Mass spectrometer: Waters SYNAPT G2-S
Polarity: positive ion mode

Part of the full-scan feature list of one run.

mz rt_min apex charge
135.116 22.41 2.4e2 -
145.099 22.42 2.2e2 -
485.348 22.42 2.8e2 -
457.364 22.42 2.6e2 -
161.131 22.42 3.4e2 -
159.115 22.42 3.2e2 -
601.430 22.42 2.5e2 -
215.177 22.42 2.3e2 -
569.294 22.42 2.3e2 -
595.313 22.43 4.4e2 -
229.192 22.43 3.9e2 -
608.386 22.43 3.6e2 -
175.146 22.43 3.2e2 -
971.725 22.43 2.8e2 -
105.069 22.43 2.5e2 -
672.522 22.43 2.4e2 -
996.590 22.43 2.3e2 -
666.455 22.43 2.2e2 -
231.208 22.44 3.2e2 -
846.639 22.44 2.6e2 -
379.316 22.44 2.1e2 -
601.435 22.44 4.6e2 2
149.131 22.44 2.6e2 -
252.231 22.44 2.3e2 -
908.536 22.45 3.0e2 -
226.214 22.45 3.6e2 -
383.140 22.45 3.1e2 -
864.514 22.45 2.6e2 -
119.084 22.45 2.2e2 -
245.223 22.45 2.2e2 -
282.275 22.45 5.0e2 -
341.090 22.45 4.7e2 -
279.229 22.45 4.2e2 -
187.145 22.45 3.3e2 -
121.100 22.45 3.3e2 -
240.228 22.45 2.7e2 -
224.199 22.45 2.4e2 -
390.338 22.46 2.7e2 -
356.305 22.46 2.5e2 -
325.210 22.46 2.4e2 -
170.151 22.46 2.6e2 -
212.199 22.46 3.5e2 -
184.168 22.46 2.3e2 -
521.376 22.47 2.5e2 -
432.814 22.47 2.3e2 -
142.120 22.47 2.2e2 -
701.401 22.48 4.5e2 1
608.385 22.48 4.2e2 -
615.574 22.48 3.9e2 -
314.300 22.48 3.4e2 -
441.327 22.48 2.7e2 -
156.137 22.48 2.7e2 -
592.119 22.48 2.5e2 -
474.397 22.48 2.5e2 -
439.198 22.48 4.5e2 -
481.866 22.48 4.1e2 -
341.259 22.48 3.1e2 -
473.387 22.48 2.8e2 -
585.471 22.48 2.3e2 -
128.106 22.48 2.2e2 -
680.472 22.49 4.6e2 -
575.090 22.49 4.2e2 -
425.405 22.49 3.6e2 -
408.307 22.49 3.0e2 -
313.271 22.49 3.0e2 -
846.634 22.49 3.0e2 1
198.184 22.49 2.5e2 -
621.322 22.49 2.2e2 -
432.807 22.49 2.2e2 -
678.246 22.49 4.4e2 1
383.137 22.49 3.8e2 -
664.503 22.49 3.5e2 -
776.464 22.49 3.2e2 -
483.360 22.49 3.0e2 -
341.264 22.49 2.9e2 -
572.483 22.50 4.6e2 -
270.276 22.50 3.8e2 -
311.298 22.50 2.7e2 -
413.264 22.50 2.4e2 -
577.303 22.50 2.1e2 -
661.219 22.50 3.6e2 -
579.418 22.50 3.4e2 2
820.484 22.50 3.3e2 1
645.329 22.50 2.9e2 1
490.378 22.50 2.8e2 -
282.277 22.50 2.3e2 -
482.365 22.53 2.4e2 -
846.645 22.53 2.2e2 -
509.317 22.53 4.7e2 -
328.078 22.53 4.0e2 -
608.392 22.53 3.9e2 -
776.561 22.53 3.8e2 -
733.442 22.53 3.3e2 -
572.476 22.53 2.9e2 -
489.389 22.53 2.6e2 -
777.472 22.53 2.5e2 -
577.440 22.53 2.2e2 -
306.276 22.54 4.1e2 -
136.061 22.54 3.0e2 -
736.532 22.54 2.3e2 -
701.402 22.55 4.7e2 -
427.277 22.55 4.0e2 -
517.421 22.55 2.2e2 -
173.130 22.55 3.8e2 -
688.416 22.55 3.3e2 -
689.412 22.55 3.1e2 -
732.437 22.56 4.0e2 -
167.992 22.56 3.4e2 -
680.479 22.56 2.7e2 -
645.328 22.57 4.1e2 -
552.328 22.57 2.4e2 -
681.476 22.57 2.2e2 -
250.175 22.57 2.2e2 -
279.091 22.57 5.2e2 -
597.332 22.57 2.6e2 -
283.259 22.57 2.6e2 -
598.409 22.57 2.5e2 -
226.178 22.57 2.4e2 -
269.098 22.57 4.5e2 -
228.230 22.57 4.0e2 -
209.151 22.57 2.4e2 -
686.430 22.58 4.9e2 -
732.541 22.58 4.5e2 1
525.249 22.58 2.7e2 -
421.299 22.58 2.5e2 -
541.258 22.58 2.5e2 -
191.141 22.58 2.3e2 -
516.423 22.58 4.7e2 1
689.418 22.58 2.5e2 -
381.311 22.58 2.4e2 -
524.252 22.58 2.2e2 -
732.535 22.58 5.1e2 -
600.364 22.58 3.7e2 1
573.483 22.58 2.6e2 -
497.334 22.58 2.4e2 -
664.999 22.59 2.7e2 2
363.306 22.59 2.3e2 -
411.370 22.59 2.3e2 -
688.409 22.59 3.7e2 -
383.310 22.59 3.5e2 -
497.420 22.59 2.3e2 -
332.330 22.60 4.5e2 -
686.433 22.60 3.7e2 -
521.371 22.60 2.4e2 -
846.640 22.60 2.2e2 -
399.322 22.60 2.2e2 -
441.315 22.60 3.4e2 1
407.332 22.60 2.4e2 -
473.388 22.60 2.3e2 1
688.505 22.60 4.8e2 -
552.626 22.60 2.5e2 -
521.378 22.61 4.7e2 -
479.388 22.61 2.4e2 -
680.470 22.61 4.5e2 -
625.358 22.61 3.9e2 -
644.387 22.61 3.7e2 -
577.434 22.61 2.4e2 -
557.398 22.61 2.3e2 -
689.408 22.61 2.2e2 -
557.407 22.62 3.3e2 2
325.208 22.62 2.9e2 -
494.348 22.62 2.5e2 -
473.396 22.62 3.9e2 -
171.147 22.62 3.7e2 -
149.022 22.62 2.9e2 -
597.323 22.62 2.9e2 -
489.301 22.62 2.7e2 -
270.277 22.63 3.7e2 -
664.501 22.63 3.7e2 2
441.319 22.63 3.5e2 -
551.328 22.63 2.4e2 -
604.322 22.63 2.4e2 -
702.399 22.63 2.6e2 -
554.383 22.63 2.4e2 -
133.062 22.65 2.3e2 -
702.405 22.65 2.2e2 -
545.235 22.65 4.8e2 -
151.095 22.66 3.5e2 -
324.321 22.66 2.4e2 -
551.286 22.67 3.9e2 -
284.290 22.67 2.6e2 -
381.273 22.67 2.3e2 -
489.392 22.67 2.3e2 -
701.404 22.67 4.1e2 -
413.318 22.67 3.2e2 -
369.293 22.67 2.6e2 -
395.273 22.67 2.4e2 -
439.198 22.67 2.3e2 -
535.393 22.67 3.6e2 -
136.061 22.67 3.5e2 -
645.494 22.67 3.2e2 -
537.346 22.67 2.9e2 -
311.253 22.67 2.7e2 -
621.323 22.67 2.4e2 -
541.270 22.69 2.9e2 -
510.358 22.69 2.1e2 -
347.313 22.70 4.5e2 -
625.363 22.70 2.6e2 -
325.267 22.70 2.6e2 -
355.284 22.70 4.2e2 -
